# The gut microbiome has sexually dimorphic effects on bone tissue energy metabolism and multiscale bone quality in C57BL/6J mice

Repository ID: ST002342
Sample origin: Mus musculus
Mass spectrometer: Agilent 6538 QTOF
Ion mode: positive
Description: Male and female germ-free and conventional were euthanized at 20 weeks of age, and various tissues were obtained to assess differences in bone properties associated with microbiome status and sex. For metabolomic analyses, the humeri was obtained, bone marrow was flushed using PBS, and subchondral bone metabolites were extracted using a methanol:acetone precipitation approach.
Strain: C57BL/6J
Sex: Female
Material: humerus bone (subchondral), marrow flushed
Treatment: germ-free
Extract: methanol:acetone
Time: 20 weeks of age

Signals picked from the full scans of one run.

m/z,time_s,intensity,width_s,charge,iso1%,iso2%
616.459,86,1.6e5,11,1,36,-
748.536,86,7.0e4,37,1,44,-
275.141,86,3.3e4,8,-,-,-
637.383,86,2.9e4,7,-,-,-
303.135,86,2.2e4,18,-,-,-
621.408,88,2.5e5,7,1,33,-
333.182,88,5.9e4,12,-,-,-
882.602,88,2.0e4,11,-,-,-
753.492,89,1.5e5,7,1,40,-
289.036,89,6.4e4,23,-,-,-
287.059,89,2.7e4,8,-,-,-
347.164,89,2.2e4,10,-,-,-
737.520,90,2.0e5,12,-,-,-
868.586,90,6.2e4,23,1,51,-
751.536,90,3.4e4,11,-,-,-
727.449,92,1.4e5,11,1,43,-
729.410,92,9.3e4,14,1,38,16
722.495,92,6.1e4,14,1,40,-
840.558,92,5.5e4,19,-,-,-
174.010,92,4.3e4,22,-,-,-
713.437,93,1.2e6,11,1,39,9
708.485,93,4.4e5,12,-,-,-
319.169,93,3.3e4,14,-,-,-
665.439,94,3.2e5,10,1,34,8
709.476,94,2.5e5,12,-,-,-
660.478,94,1.5e5,15,1,35,-
363.155,94,3.1e4,37,-,-,-
681.413,94,2.6e4,11,-,-,-
711.479,94,1.8e4,7,-,-,-
173.076,97,5.1e4,26,-,-,-
820.592,97,3.0e4,45,1,46,-
391.188,97,2.2e4,15,-,-,-
465.222,97,1.7e4,15,-,-,-
581.354,97,1.3e4,20,-,-,-
289.155,97,1.2e4,15,-,-,-
792.562,99,4.1e4,26,1,47,-
797.515,100,1.5e5,14,-,-,-
771.478,100,1.5e5,14,1,41,-
773.440,100,5.2e4,23,1,46,-
766.521,100,4.3e4,19,1,47,-
787.450,100,1.0e4,5,-,-,-
752.509,101,2.6e5,19,-,-,-
757.458,103,9.8e5,12,1,40,10
753.501,103,2.1e5,14,-,-,-
135.001,103,2.6e4,34,-,-,-
245.133,103,2.2e4,40,-,-,-
160.127,103,1.6e4,19,-,-,-
363.189,103,1.3e4,16,-,-,-
725.433,104,1.9e4,16,-,-,-
160.132,104,1.5e4,11,-,-,-
709.467,105,3.3e5,11,1,40,10
704.511,105,1.1e5,22,1,38,9
217.103,108,1.3e6,27,1,10,1
884.587,108,1.8e4,18,-,-,-
435.215,109,2.0e4,15,-,-,-
810.551,111,2.0e4,25,1,53,-
509.252,111,1.5e4,19,-,-,-
226.948,111,1.3e4,11,-,-,-
158.959,111,1.0e4,8,-,-,-
815.500,112,1.2e5,15,1,43,16
836.580,112,1.8e4,18,1,50,-
104.147,112,1.2e4,5,-,-,-
801.487,114,7.3e5,14,1,42,11
825.561,114,4.4e4,23,1,33,-
197.001,115,1.1e5,26,-,-,-
218.982,115,3.7e4,27,-,-,-
412.237,115,1.0e4,7,-,-,-
753.492,116,3.3e5,14,1,41,10
239.142,116,4.9e4,14,-,-,-
284.203,116,4.9e4,14,-,-,-
203.011,116,2.8e4,33,-,-,-
864.614,116,2.0e4,15,1,54,-
407.217,116,1.4e4,14,-,-,-
123.054,118,1.4e5,11,1,7,-
407.182,118,3.2e4,23,-,-,-
116.106,118,1.5e4,25,-,-,-
912.616,118,1.3e4,22,-,-,-
121.037,118,1.1e4,7,-,-,-
479.241,119,1.5e4,14,-,-,-
153.039,120,6.3e4,19,-,-,-
261.335,120,1.5e4,18,-,-,-
134.113,120,1.4e4,64,-,-,-
553.275,120,1.2e4,16,-,-,-
110.031,122,2.6e4,19,-,-,-
108.077,122,1.0e4,34,-,-,-
261.128,123,3.0e6,20,1,10,2
124.082,123,9.9e5,10,-,-,-
859.529,123,9.6e4,14,1,49,16
441.257,123,1.9e4,10,-,-,-
845.516,124,4.6e5,12,1,46,13
434.250,124,7.9e4,10,2,47,-
261.499,124,1.0e4,12,-,-,-
410.248,126,5.2e4,12,-,-,-
797.515,127,2.7e5,18,1,42,12
410.755,127,2.5e4,12,-,-,-
192.941,129,1.4e4,14,-,-,-
107.965,130,1.1e5,33,-,-,-
277.917,130,1.3e4,10,-,-,-
116.102,130,1.3e4,31,-,-,-
328.230,131,2.1e4,18,-,-,-
